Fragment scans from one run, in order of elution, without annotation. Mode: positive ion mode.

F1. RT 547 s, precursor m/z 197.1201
131.0033 100
149.0125 98
167.0219 43
197.1224 32
81.0715 29
95.0872 20
149.1347 18
135.1164 17
109.1025 16
93.0718 16
185.0375 16
123.1178 12
164.0095 11
83.0530 11
127.1152 11
139.1470 11
189.1718 11
97.1029 10

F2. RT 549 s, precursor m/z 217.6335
206.1243 100
197.1214 65
149.0132 40
131.0030 30
167.0232 23
215.1277 8
133.1024 6
109.1011 6
175.1486 6
81.0730 5
185.0330 5
123.1154 4
149.1297 4

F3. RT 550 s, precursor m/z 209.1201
209.1215 100
149.0119 14
100.9969 13
131.0023 13
167.0226 12
200.1261 11
91.0570 8
162.0627 7
105.0688 7
95.0373 6
138.0479 6
190.1081 6
187.0303 6
181.1027 5
84.9597 5
149.0590 5
187.1405 5
79.0547 4

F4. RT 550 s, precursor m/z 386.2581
386.2602 100
209.1189 26
131.0029 15
343.1957 14
337.2070 13
149.0142 13
172.1023 12
355.2148 9
167.0235 8
319.1964 7
181.1053 7
338.2063 7
107.0882 7
197.1309 5
147.1165 5
121.1040 4
361.2038 4
260.1361 4

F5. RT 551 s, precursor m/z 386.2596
386.2577 100
337.2081 25
131.0027 22
209.1200 22
181.1059 12
343.1935 12
81.0726 9
361.2184 8
167.0216 8
149.0101 8
104.0552 8
344.2009 8
147.1164 6
172.1022 6
355.2096 5
93.0734 5
157.1001 5
218.1221 5

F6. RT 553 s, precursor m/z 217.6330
206.1249 100
197.1204 61
149.0116 59
131.0028 22
167.0247 18
112.9916 11
81.0717 9
95.0878 7
163.1494 5
109.1035 5
151.1546 5
161.1353 5
215.1315 5
105.0758 4
188.1171 4
172.0328 4

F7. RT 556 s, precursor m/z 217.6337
197.1205 100
206.1251 76
131.0036 51
149.0137 41
167.0255 16
81.0729 10
95.0921 10
112.9945 6
109.1039 6
175.1471 6
121.1020 5
213.1346 5
137.1360 4

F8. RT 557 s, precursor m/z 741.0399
386.2588 100
563.3986 59
563.8994 39
386.7603 38
374.2578 34
383.2462 20
564.4079 18
374.7608 18
337.2064 17
387.2602 14
209.1205 13
131.0034 10
551.4021 10
560.3850 10
343.1927 8
551.9042 8
375.2548 8
384.2430 8

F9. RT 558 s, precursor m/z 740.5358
386.2605 100
563.8990 56
374.2577 50
563.3970 49
386.7574 45
209.1206 23
564.4030 21
560.8923 19
551.3980 19
374.7586 18
337.2060 18
263.2374 17
319.1898 12
335.1653 11
560.3834 10
551.8995 10
383.2464 9
387.2653 9

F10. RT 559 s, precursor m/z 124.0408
124.0398 100
83.0640 7
99.9500 7
118.1419 4

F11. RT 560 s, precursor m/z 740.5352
386.2573 100
563.3994 49
563.9012 42
386.7611 41
374.2597 33
383.2445 32
387.2618 17
384.2403 16
564.9022 15
564.4033 15
263.2385 14
374.7553 14
551.4045 12
209.1216 12
560.3809 12
343.1931 12
559.8907 10
560.8792 10

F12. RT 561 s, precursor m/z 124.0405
124.0423 100
80.0529 4

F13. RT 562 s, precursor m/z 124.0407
124.0404 100
96.0486 5
122.0288 4

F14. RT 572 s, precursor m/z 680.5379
353.2664 100
350.2586 17
354.2705 16
515.3983 14
515.8990 9
350.7611 7
231.1438 5

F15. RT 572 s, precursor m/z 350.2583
350.2595 100
112.0295 30
331.2150 29
223.0500 28
231.1417 16
149.0120 15
313.2067 13
313.2715 12
121.0349 8
131.0052 7
95.0866 7
167.0250 6
314.2741 5
295.1941 4
239.2343 4
81.0751 4
332.2188 4
348.2617 3

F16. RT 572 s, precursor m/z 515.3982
350.2590 100
350.7612 39
515.3953 18
231.1446 18
112.0303 16
351.2628 11
223.0503 10
331.2147 10
142.0281 5
387.2390 5
313.2054 5

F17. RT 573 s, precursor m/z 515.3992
350.2594 100
350.7598 33
231.1436 23
515.4005 12
112.0301 11
351.2659 9
313.2046 6
331.2119 6
223.0489 5

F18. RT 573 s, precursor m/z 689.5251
359.2450 100
358.2450 75
359.7443 50
360.2445 38
354.2692 37
355.2711 30
358.7454 18
353.2676 15
360.7403 14
523.3912 13
524.3831 12
403.2109 11
356.2734 11
241.0210 11
239.0217 10
240.1308 9
527.9005 9
362.2587 9

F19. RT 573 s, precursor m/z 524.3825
359.2461 100
358.2462 45
358.7418 39
360.2450 33
359.7510 32
239.2377 26
359.1966 18
104.1085 17
341.3056 16
357.7402 16
421.2704 15
313.2749 14
357.2562 14
241.0200 12
362.2513 12
461.2410 12
405.2027 12
313.2448 11

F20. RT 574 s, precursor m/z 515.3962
350.2598 100
350.7607 44
112.0292 15
231.1433 15
223.0500 12
515.3948 12
331.2121 8
142.0269 7
351.2608 6
313.2067 6
387.2436 5
121.0357 5

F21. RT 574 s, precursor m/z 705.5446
375.2671 100
540.4040 57
375.7688 55
540.9070 51
184.0723 32
210.1278 18
377.2615 16
376.2673 13
541.4046 11
350.2573 10
703.5792 10
131.0023 10
379.2810 10
515.4007 9
231.1430 9
350.7596 8
223.0505 7
149.0126 7

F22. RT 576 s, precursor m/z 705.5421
375.2671 100
540.4072 59
184.0745 43
540.9050 41
377.2682 29
375.7690 28
210.1262 14
345.2105 13
703.5671 13
376.2704 13
350.2629 11
131.0026 11
231.1465 11
331.2196 9
363.2235 8
350.7584 8
541.4058 7
223.0516 6

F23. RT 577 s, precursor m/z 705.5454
375.2660 100
540.4108 58
184.0744 57
540.9106 52
375.7669 35
377.2675 22
350.2607 21
703.5905 19
376.2707 17
685.5066 16
703.5187 15
210.1297 14
379.2842 12
135.0125 11
541.4103 11
331.2173 9
378.2691 8
353.2664 7

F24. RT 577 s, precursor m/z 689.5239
354.2711 100
359.2472 93
355.2742 78
358.2431 67
353.2675 63
359.7469 52
313.2757 47
239.2363 46
524.3846 42
360.2422 37
523.3919 36
524.8835 34
403.2162 33
356.2773 31
358.7485 25
331.2868 24
241.0250 24
240.1319 21

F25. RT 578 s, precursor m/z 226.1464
203.1318 100
212.1369 92
149.0150 84
167.0246 53
131.0012 48
194.1271 24
81.0725 14
85.1036 14
103.0238 11
224.1482 9
100.9926 8
83.0876 8
185.1225 8
171.0142 8
170.0182 7
194.1773 7
215.1454 7
132.0065 6

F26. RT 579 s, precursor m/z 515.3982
350.2583 100
350.7597 43
515.3968 30
231.1439 10
331.2174 9
351.2625 8
387.2409 5
313.2036 5
112.0290 5
359.2626 4

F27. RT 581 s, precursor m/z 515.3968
350.2585 100
350.7599 41
515.3982 29
231.1448 14
331.2162 12
351.2622 11
313.2068 7
387.2388 6
223.0495 5
131.0038 4

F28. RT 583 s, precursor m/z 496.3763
496.3735 100
453.3346 37
478.3720 31
340.3610 16
494.3633 15
283.1709 11
322.3389 10
85.0895 9
257.2446 8
115.0396 7
383.3392 7
86.0984 7
279.2382 7
133.0858 7
152.0584 6
334.2363 6
396.2682 6
480.2368 6

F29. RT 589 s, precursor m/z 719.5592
376.2752 100
541.4133 85
363.2689 57
541.9172 47
376.7755 45
363.7679 31
554.4247 22
112.0288 21
542.4140 15
386.2614 14
231.1441 14
339.2234 14
554.9219 11
364.2705 10
244.1516 10
223.0492 10
357.2312 10
385.7607 10

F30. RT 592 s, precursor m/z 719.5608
541.4118 100
376.2744 83
363.2664 60
541.9128 44
376.7755 43
339.2198 37
554.4233 36
554.9257 28
363.7678 26
377.2810 22
542.4139 18
244.1520 17
379.2809 14
223.0472 13
365.2668 11
321.2063 10
364.2665 10
555.4232 8

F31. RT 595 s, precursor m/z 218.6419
207.1340 100
149.0153 54
167.0233 34
131.0026 20
216.1368 19
217.1075 14
208.1375 11
83.0867 9
113.8499 8
135.1183 8
97.1019 8
209.1303 6
160.1051 6
210.7777 5
137.1344 5
160.0904 5
161.0609 4
79.0555 4

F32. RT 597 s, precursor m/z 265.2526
265.2513 100
247.2399 24
135.1173 13
95.0876 10
248.2475 8
255.1584 7
79.0559 6
121.1032 6
183.0877 5
83.0884 5
93.0747 5
246.2377 4
177.1517 3
263.2318 3

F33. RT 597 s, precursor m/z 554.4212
376.2746 100
376.7753 39
554.4193 28
339.2210 21
244.1521 14
377.2790 8
357.2310 8
112.0300 7
321.2116 7
340.2262 5
207.1339 4

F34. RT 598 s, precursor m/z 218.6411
207.1350 100
149.0131 97
131.0007 62
217.1069 52
167.0244 32
95.0872 19
135.1206 17
129.9344 16
132.0126 16
198.1606 15
100.9923 13
113.1321 12
201.0519 12
81.0737 11
216.1356 11
111.1193 10
198.1252 10
97.1037 9

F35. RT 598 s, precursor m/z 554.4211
376.2733 100
376.7759 29
244.1527 20
554.4247 18
339.2214 14
357.2317 6
321.2096 5
377.2761 4
207.1332 4

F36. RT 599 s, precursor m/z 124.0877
124.0896 100
124.0410 86
124.0645 12

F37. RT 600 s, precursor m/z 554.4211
376.2735 100
376.7778 39
339.2208 22
244.1524 22
554.4239 17
377.2775 9
357.2295 7
321.2081 4
149.0126 4
340.2245 4

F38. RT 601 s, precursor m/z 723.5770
379.2818 100
367.2783 26
380.2871 22
370.2699 13
548.4193 13
376.2759 13
554.4196 8
368.2809 6
339.2166 6
244.1488 5
340.2277 5
376.7752 5
547.4374 4

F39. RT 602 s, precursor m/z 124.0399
124.0402 100
106.0290 8

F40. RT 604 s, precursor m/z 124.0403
124.0400 100
84.0476 7
96.0409 6

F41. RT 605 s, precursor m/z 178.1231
178.1215 100
119.0503 9
162.0937 6
153.0778 5

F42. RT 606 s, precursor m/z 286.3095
286.3137 100
284.3004 13
247.1261 9
113.0617 9
128.1412 8
97.0672 6

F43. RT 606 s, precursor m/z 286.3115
286.3075 100
284.2918 40
265.1579 11
269.1373 9
99.1180 8
264.0212 7
80.9511 7
184.7917 7
244.1086 7
284.2543 6
155.0420 5

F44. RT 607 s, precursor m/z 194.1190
194.1189 100
136.0523 14
152.0838 10
179.9811 10

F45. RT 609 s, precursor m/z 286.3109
286.3093 100
187.1239 14
203.0878 14
186.1340 12
185.0279 12
229.0916 10
284.2843 6

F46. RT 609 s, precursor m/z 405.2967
405.2962 100
171.1384 35
172.1424 11
403.2820 10
192.1781 8
171.9761 7
111.0815 6
376.7806 6
189.0125 6
260.1350 6
231.0003 6
376.2549 6
137.0957 5
182.0485 5
250.1617 5
289.0830 5
355.0357 5
372.2978 5

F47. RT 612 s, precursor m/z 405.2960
405.2974 100
171.1358 44
383.8012 13
206.1267 12
365.2257 10
313.6631 10
403.2913 9
126.0293 9
228.9726 9
383.2774 9
367.2780 9
391.3574 9
278.9025 8
370.1992 8
356.2698 8
377.2454 8
337.2048 7
166.9887 7

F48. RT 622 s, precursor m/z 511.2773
511.2780 100
465.2359 16
170.9810 14
466.2364 5
239.2330 3
124.9372 3
226.9976 1
465.1875 1
467.2452 1
276.2793 1
487.2663 1
95.0902 1
257.2431 1
483.2429 1
508.3856 1
142.0343 1
150.1082 1
219.0987 1

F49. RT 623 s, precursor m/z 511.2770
511.2772 100
465.2342 19
170.9788 8
466.2397 4
124.9398 2
142.0289 2
239.2411 2
257.2503 2
198.9769 1
227.0060 1
369.3659 1
459.3080 1
124.9673 1
170.0826 1
121.1021 1
245.0177 1
287.2591 1
329.9693 1

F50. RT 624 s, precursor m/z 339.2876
339.2849 100
337.2591 7
331.2166 6
337.1166 5
190.9991 4
111.0648 4
171.1207 4
195.1135 4
159.1155 3
182.0979 3
314.1927 3
102.9751 3
234.1027 3
337.1600 3
283.1513 3
291.1136 3
227.0756 3
155.1087 3

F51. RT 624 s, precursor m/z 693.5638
693.5650 100
637.3069 13
659.2907 8
339.2887 5
581.2389 4
337.0155 4
365.3042 4
377.2686 3
366.3138 3
379.2857 2
525.1936 2
582.2410 2
638.3066 1
683.9421 1
672.7734 1
299.2674 1
351.2870 1
130.9647 1

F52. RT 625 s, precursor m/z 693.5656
693.5651 100
637.3044 7
659.2941 6
581.2338 6
365.3043 5
638.3065 5
353.2686 4
337.0179 4
339.2870 3
351.2932 3
691.4532 2
379.2775 2
393.1017 2
149.0979 2
340.2267 2
519.4251 2
391.1660 2
313.1248 2

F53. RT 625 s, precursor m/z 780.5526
780.5483 100
184.0756 64
341.3081 56
140.0706 30
146.9823 26
597.4820 22
761.5859 19
342.3078 15
721.5032 15
659.2797 12
723.4814 11
722.4857 10
598.4833 10
693.9984 9
513.3337 8
575.5029 8
660.3213 8
778.5765 8

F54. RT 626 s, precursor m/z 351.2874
351.2850 100
349.2792 16
95.0482 8
281.0919 7
81.0710 6
227.0972 6
329.1608 6
190.9016 5
327.1654 5
156.9682 5
244.8339 5
309.2899 5
216.9263 4
168.1501 4
267.1502 4
331.8059 3

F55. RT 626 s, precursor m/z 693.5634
693.5648 100
659.2813 10
351.2857 9
379.2812 6
365.3017 4
581.2524 4
637.3068 3
691.4401 3
691.4778 2
377.2658 2
691.5459 2
353.2689 2
102.0780 2
337.0257 2
366.3074 2
339.2936 2
365.3355 2
411.1913 2

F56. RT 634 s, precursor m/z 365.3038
365.3013 100
363.2886 12
321.2036 9
339.2234 9
357.2430 5
118.0823 5
80.9490 5
104.0673 4
351.2351 4
127.0309 4
363.3302 4
340.2254 4
357.2188 4
144.9572 4
172.1788 4
268.2165 4
193.0310 3
264.2718 3

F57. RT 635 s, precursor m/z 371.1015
355.0667 100
299.0592 50
285.0108 41
225.0394 25
268.9773 22
357.0756 21
355.2573 18
369.2595 17
265.2089 14
297.9816 14
339.0451 14
371.0993 14
178.9997 14
346.1691 14
132.0148 13
369.3467 13
267.0015 13
287.0084 13

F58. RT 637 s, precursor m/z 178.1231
178.1251 100
91.0563 10
119.0519 8
138.1033 6
145.9655 4

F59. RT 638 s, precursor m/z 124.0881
124.0879 100
78.0377 4

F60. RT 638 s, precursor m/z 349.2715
349.2702 100
347.3035 4
207.1755 3
135.1168 3
326.8422 3
305.2543 3
278.9900 2
306.2803 2
347.2427 2
287.1509 1

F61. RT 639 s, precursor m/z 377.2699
377.2715 100
303.2893 33
359.3196 29
341.3068 28
199.0012 21
338.1704 17
151.0118 16
181.0522 14
189.0082 14
245.1386 14
339.1759 14
375.2588 14
164.0021 13
167.0003 13
288.2056 13
337.1679 13
85.1050 13
241.0772 13

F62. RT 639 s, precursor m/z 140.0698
140.0697 100
116.9732 8
94.0752 6

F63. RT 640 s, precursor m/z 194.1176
194.1159 100
135.0465 21
144.9747 9
176.1410 9
135.0227 8
136.0482 8
134.0679 7
120.0825 6
136.0840 6
149.0219 5

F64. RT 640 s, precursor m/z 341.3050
341.3026 100
299.2632 13
327.2888 13
339.2975 9
282.1467 7
181.0537 6
145.0116 6
167.0349 6
160.1401 5
184.9856 5
324.3186 5
284.2645 5
213.1290 5
85.1061 5
201.0233 5
199.0797 4
240.9047 4
314.9427 4

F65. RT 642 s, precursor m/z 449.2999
183.0428 100
90.9788 44
155.0116 26
381.2959 26
447.2882 17
184.9512 15
277.0995 9
411.2109 9
172.1399 8
267.1711 8
184.9984 8
261.2626 7
282.2318 7
217.0966 7
90.0553 7
142.0938 7
345.1698 7
381.2181 6

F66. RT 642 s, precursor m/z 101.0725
101.0731 100
98.0040 13
89.0058 7

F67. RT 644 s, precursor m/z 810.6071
184.0741 100
810.6008 41
185.0788 10
125.0002 6
552.5307 5

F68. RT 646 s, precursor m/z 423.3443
423.3418 100
421.2361 45
421.2842 18
155.0091 17
354.1863 14
267.2685 14
203.0608 13
378.3047 12
383.1983 11
187.1100 11
336.3444 11
123.1184 10
387.1733 10
217.0342 9
223.0927 9
338.2397 9
299.1436 8
355.7887 8

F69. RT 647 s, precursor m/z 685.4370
685.4364 100
382.2950 13
683.5011 11
503.2916 11
669.8482 9
256.0775 9
265.2810 9
682.5234 8
210.0529 8
309.9678 8
381.3349 8
677.3250 8
512.2993 8
396.3954 7
135.9396 7
332.1528 7
235.0803 6
264.2297 6

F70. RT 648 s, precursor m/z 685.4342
685.4332 100
683.4658 13
184.0760 10
391.2787 9
255.1941 8
197.9803 7
355.2474 7
205.0367 7
647.3979 7
204.0876 7
391.7367 7
345.2003 7
357.3748 7
351.0732 6
466.9520 6
660.2551 6
396.2651 6
586.1578 6

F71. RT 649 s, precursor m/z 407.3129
407.3188 100
405.3127 14
175.0052 12
368.2000 12
126.0303 11
368.8309 10
385.7748 8
389.2325 8
405.1859 8
405.2723 8
221.2256 7
399.2130 7
153.0264 7
239.2411 7
311.2285 7
339.2222 7
224.0382 6
197.0640 6

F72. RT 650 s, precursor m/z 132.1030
86.0986 100
132.1037 90
111.0238 12
87.1024 5
91.0148 4
121.9687 4

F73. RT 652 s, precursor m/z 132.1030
132.1028 100
86.0986 97
111.0218 6

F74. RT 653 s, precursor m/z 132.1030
132.1037 100
86.0980 95
87.1020 6
109.0212 4

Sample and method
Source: Mus musculus
Acquired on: maXis
Preparation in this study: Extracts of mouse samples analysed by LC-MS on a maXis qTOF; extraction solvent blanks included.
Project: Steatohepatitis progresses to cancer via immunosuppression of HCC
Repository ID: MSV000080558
